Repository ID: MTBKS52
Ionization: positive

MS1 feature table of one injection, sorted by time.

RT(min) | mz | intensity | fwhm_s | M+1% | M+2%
11.69 | 313.260 | 3.2e1 | 5 | - | -
11.69 | 621.206 | 1.5e1 | 5 | - | -
11.70 | 650.162 | 2.5e1 | 4 | - | -
11.71 | 651.169 | 3.6e1 | 5 | - | -
11.72 | 113.967 | 3.7e1 | 36 | - | -
11.73 | 100.511 | 3.2e1 | 12 | - | -
11.73 | 261.216 | 1.5e1 | 4 | - | -
11.75 | 280.226 | 5.1e1 | 3 | - | -
11.75 | 128.955 | 2.5e1 | 13 | - | -
11.77 | 186.961 | 3.2e1 | 8 | - | -
11.77 | 115.969 | 2.7e1 | 11 | - | -
11.78 | 1103.214 | 1.8e1 | 5 | - | -
11.80 | 1102.713 | 3.0e1 | 5 | 84 | -
11.81 | 1102.455 | 3.2e1 | 4 | 80 | -
11.82 | 454.269 | 7.1e1 | 5 | - | -
11.82 | 158.964 | 4.9e1 | 5 | - | -
11.82 | 143.962 | 2.7e1 | 16 | - | -
11.82 | 313.264 | 2.2e1 | 3 | - | -
11.83 | 141.963 | 3.5e1 | 8 | - | -
11.86 | 186.958 | 2.4e1 | 5 | - | -
11.86 | 115.968 | 2.2e1 | 7 | - | -
11.89 | 184.978 | 2.6e1 | 5 | - | -
11.89 | 158.003 | 1.9e1 | 10 | - | -
11.90 | 471.212 | 6.9e1 | 5 | 35 | -
11.90 | 184.983 | 2.6e1 | 5 | - | -
11.90 | 113.018 | 1.9e1 | 21 | - | -
11.91 | 455.195 | 9.2e1 | 7 | - | -
11.91 | 158.961 | 4.5e1 | 4 | - | -
11.91 | 561.154 | 2.3e1 | 2 | - | -
11.92 | 261.214 | 8.9e1 | 6 | 24 | -
11.92 | 487.123 | 3.8e1 | 6 | - | -
11.92 | 337.261 | 3.1e1 | 4 | - | -
11.92 | 865.388 | 6.6e1 | 5 | - | -
11.92 | 939.421 | 3.2e1 | 5 | - | -
11.92 | 522.251 | 1.7e1 | 5 | - | -
11.93 | 455.187 | 8.6e1 | 8 | - | -
11.93 | 489.126 | 5.2e1 | 5 | - | -
11.97 | 143.965 | 2.5e1 | 10 | - | -
11.97 | 435.217 | 1.5e1 | 3 | - | -
11.99 | 184.982 | 3.4e1 | 4 | - | -
12.00 | 128.956 | 2.1e1 | 8 | - | -
12.03 | 528.386 | 2.0e1 | 3 | - | -
12.03 | 110.022 | 4.1e1 | 14 | - | -
12.04 | 331.269 | 2.5e1 | 4 | - | -
12.04 | 672.362 | 2.2e1 | 6 | - | -
12.05 | 115.968 | 2.2e1 | 7 | - | -
12.06 | 423.309 | 2.0e1 | 4 | - | -
12.07 | 111.521 | 3.1e1 | 11 | - | -
12.07 | 410.325 | 2.8e1 | 4 | - | -
12.07 | 140.995 | 2.6e1 | 8 | - | -
12.08 | 396.312 | 3.1e1 | 5 | - | -
12.08 | 128.959 | 2.1e1 | 3 | - | -
12.08 | 441.333 | 1.5e1 | 4 | - | -
12.10 | 158.963 | 5.6e1 | 15 | - | -
12.11 | 476.251 | 2.6e1 | 4 | - | -
12.12 | 100.513 | 3.3e1 | 25 | - | -
12.13 | 139.989 | 4.9e1 | 40 | - | -
12.14 | 436.260 | 7.6e1 | 6 | - | -
12.14 | 949.532 | 1.9e1 | 3 | - | -
12.15 | 580.248 | 4.3e1 | 6 | - | -
12.15 | 140.998 | 1.6e1 | 6 | - | -
12.17 | 262.135 | 4.7e1 | 5 | - | -
12.17 | 161.098 | 2.7e1 | 6 | - | -
12.18 | 478.298 | 1.9e1 | 5 | - | -
12.19 | 597.245 | 4.2e1 | 6 | - | -
12.19 | 143.962 | 2.9e1 | 27 | - | -
12.19 | 991.601 | 3.4e1 | 4 | - | -
12.19 | 296.126 | 2.7e1 | 5 | - | -
12.19 | 524.773 | 1.6e1 | 4 | - | -
12.19 | 596.232 | 1.6e1 | 5 | - | -
12.20 | 297.134 | 5.3e1 | 5 | 29 | -
12.22 | 480.275 | 9.2e1 | 4 | - | -
12.22 | 337.254 | 3.6e1 | 8 | - | -
12.22 | 513.281 | 3.2e1 | 5 | - | -
12.23 | 455.192 | 2.5e1 | 4 | - | -
12.25 | 184.981 | 4.1e1 | 7 | - | -
12.26 | 415.200 | 6.1e1 | 10 | - | -
12.26 | 158.964 | 4.1e1 | 12 | - | -
12.26 | 295.216 | 3.4e1 | 3 | - | -
12.27 | 277.204 | 3.2e1 | 4 | - | -
12.28 | 544.303 | 2.2e1 | 6 | - | -
12.29 | 112.519 | 1.8e1 | 18 | - | -
12.30 | 143.961 | 3.4e1 | 7 | - | -
12.30 | 839.423 | 2.7e1 | 15 | - | -
12.30 | 158.001 | 2.3e1 | 10 | - | -
12.30 | 455.185 | 2.0e1 | 5 | - | -
12.33 | 184.987 | 3.9e1 | 4 | - | -
12.33 | 154.972 | 1.7e1 | 4 | - | -
12.37 | 184.981 | 3.4e1 | 5 | - | -
12.37 | 115.965 | 2.7e1 | 7 | - | -
12.37 | 113.015 | 1.7e1 | 4 | - | -
12.40 | 489.229 | 2.7e1 | 4 | - | -
12.40 | 140.996 | 2.7e1 | 5 | - | -
12.40 | 471.226 | 2.2e1 | 4 | - | -
12.41 | 529.210 | 2.9e1 | 2 | - | -
12.43 | 112.518 | 1.9e1 | 9 | - | -
12.43 | 223.989 | 1.9e1 | 8 | - | -
12.43 | 130.970 | 1.7e1 | 7 | - | -
12.46 | 112.522 | 2.4e1 | 20 | - | -
12.47 | 415.195 | 2.5e1 | 5 | - | -
12.48 | 158.965 | 5.0e1 | 4 | - | -
12.48 | 839.438 | 3.2e1 | 12 | - | -
12.48 | 243.879 | 1.7e1 | 3 | - | -
12.48 | 336.256 | 1.6e1 | 5 | - | -
12.49 | 839.422 | 3.5e1 | 10 | - | -
12.50 | 539.287 | 4.1e1 | 5 | - | -
12.51 | 186.971 | 2.8e1 | 5 | - | -
12.52 | 337.255 | 2.4e1 | 6 | - | -
12.52 | 184.984 | 4.4e1 | 8 | - | -
12.53 | 544.293 | 2.2e1 | 4 | - | -
12.53 | 412.186 | 1.8e1 | 5 | - | -
12.56 | 128.954 | 1.7e1 | 3 | - | -
12.57 | 113.022 | 2.2e1 | 5 | - | -
12.58 | 111.523 | 4.0e1 | 45 | - | -
12.59 | 149.026 | 6.2e1 | 6 | - | -
12.61 | 142.989 | 1.7e1 | 6 | - | -
12.62 | 113.970 | 3.2e1 | 3 | - | -
12.63 | 182.960 | 2.1e1 | 4 | - | -
12.63 | 140.995 | 2.7e1 | 7 | - | -
12.70 | 839.430 | 2.6e1 | 9 | - | -
12.71 | 113.018 | 3.1e1 | 22 | - | -
12.71 | 182.970 | 3.1e1 | 6 | - | -
12.72 | 546.280 | 8.5e1 | 3 | - | -
12.72 | 158.965 | 4.2e1 | 13 | - | -
12.73 | 580.282 | 4.1e1 | 4 | - | -
12.74 | 141.961 | 3.0e1 | 3 | - | -
12.74 | 112.520 | 2.7e1 | 29 | - | -
12.74 | 141.986 | 2.5e1 | 6 | - | -
12.74 | 423.287 | 2.1e1 | 2 | - | -
12.76 | 588.324 | 8.4e1 | 5 | - | -
12.76 | 113.967 | 2.8e1 | 5 | - | -
12.77 | 622.323 | 4.9e1 | 7 | 48 | -
12.77 | 303.680 | 3.0e1 | 4 | - | -
12.79 | 812.413 | 1.9e1 | 4 | - | -
12.79 | 139.990 | 5.9e1 | 43 | - | -
12.79 | 184.982 | 4.4e1 | 13 | - | -
12.81 | 186.977 | 3.0e1 | 4 | - | -
12.83 | 243.878 | 2.0e1 | 8 | - | -
12.83 | 840.426 | 1.9e1 | 6 | - | -
12.84 | 335.242 | 5.2e1 | 11 | - | -
12.84 | 433.214 | 1.6e1 | 3 | - | -
12.86 | 115.968 | 3.0e1 | 36 | - | -
12.88 | 184.986 | 4.3e1 | 7 | - | -
12.88 | 471.216 | 3.0e1 | 5 | - | -
12.88 | 532.235 | 2.8e1 | 4 | - | -
12.89 | 474.226 | 1.8e1 | 4 | - | -
12.91 | 565.176 | 5.7e1 | 5 | - | -
12.91 | 563.163 | 3.4e1 | 8 | - | -
12.91 | 567.170 | 2.6e1 | 4 | - | -
12.91 | 548.329 | 2.0e1 | 4 | - | -
12.91 | 101.076 | 1.7e1 | 3 | - | -
12.92 | 1017.489 | 2.6e1 | 5 | - | -
12.92 | 1018.471 | 1.7e1 | 5 | - | -
12.92 | 433.218 | 1.5e1 | 6 | - | -
12.93 | 473.237 | 6.5e1 | 3 | - | -
12.93 | 158.966 | 2.8e1 | 6 | - | -
12.93 | 140.999 | 2.7e1 | 7 | - | -
12.94 | 140.995 | 2.6e1 | 10 | - | -
12.94 | 263.228 | 2.3e1 | 5 | - | -
12.94 | 665.090 | 1.6e1 | 4 | - | -
12.95 | 565.166 | 5.2e1 | 7 | - | -
12.96 | 532.233 | 3.6e1 | 4 | - | -
12.96 | 142.988 | 2.0e1 | 4 | - | -
12.97 | 720.307 | 1.8e1 | 4 | - | -
12.98 | 546.282 | 6.6e1 | 3 | - | -
12.98 | 143.964 | 3.4e1 | 5 | - | -
12.98 | 580.281 | 3.4e1 | 3 | - | -
12.98 | 158.008 | 1.8e1 | 6 | - | -
12.99 | 747.369 | 2.4e1 | 3 | - | -
12.99 | 503.247 | 1.9e1 | 3 | - | -
13.00 | 839.431 | 3.3e1 | 9 | - | -
13.01 | 829.388 | 2.9e1 | 4 | - | -
13.01 | 622.317 | 2.6e1 | 5 | - | -
13.01 | 789.339 | 2.4e1 | 3 | - | -
13.01 | 928.370 | 1.6e1 | 5 | - | -
13.01 | 303.673 | 1.5e1 | 5 | - | -
13.02 | 335.238 | 7.0e1 | 5 | - | -
13.02 | 901.910 | 5.2e1 | 4 | 84 | -
13.02 | 829.367 | 2.9e1 | 3 | - | -
13.02 | 903.372 | 2.7e1 | 4 | - | -
13.02 | 856.453 | 2.7e1 | 3 | - | -
13.02 | 929.357 | 2.4e1 | 4 | - | -
13.03 | 693.403 | 8.2e1 | 6 | 51 | -
13.03 | 271.072 | 4.5e1 | 5 | - | -
13.03 | 926.356 | 4.3e1 | 4 | - | -
13.03 | 340.346 | 2.4e1 | 4 | - | -
13.03 | 869.371 | 2.3e1 | 4 | - | -
13.03 | 158.959 | 2.2e1 | 3 | - | -
13.03 | 749.343 | 1.9e1 | 7 | - | -
13.03 | 904.433 | 1.8e1 | 3 | - | -
13.04 | 273.072 | 2.1e1 | 4 | - | -
13.04 | 975.362 | 1.9e1 | 8 | - | -
13.05 | 840.425 | 2.1e1 | 3 | - | -
13.06 | 113.020 | 2.7e1 | 6 | - | -
13.06 | 243.883 | 2.7e1 | 4 | - | -
13.07 | 141.956 | 2.3e1 | 5 | - | -
13.08 | 139.989 | 5.9e1 | 11 | - | -
13.08 | 113.967 | 2.4e1 | 13 | - | -
13.08 | 112.519 | 2.2e1 | 28 | - | -
13.08 | 223.982 | 2.0e1 | 5 | - | -
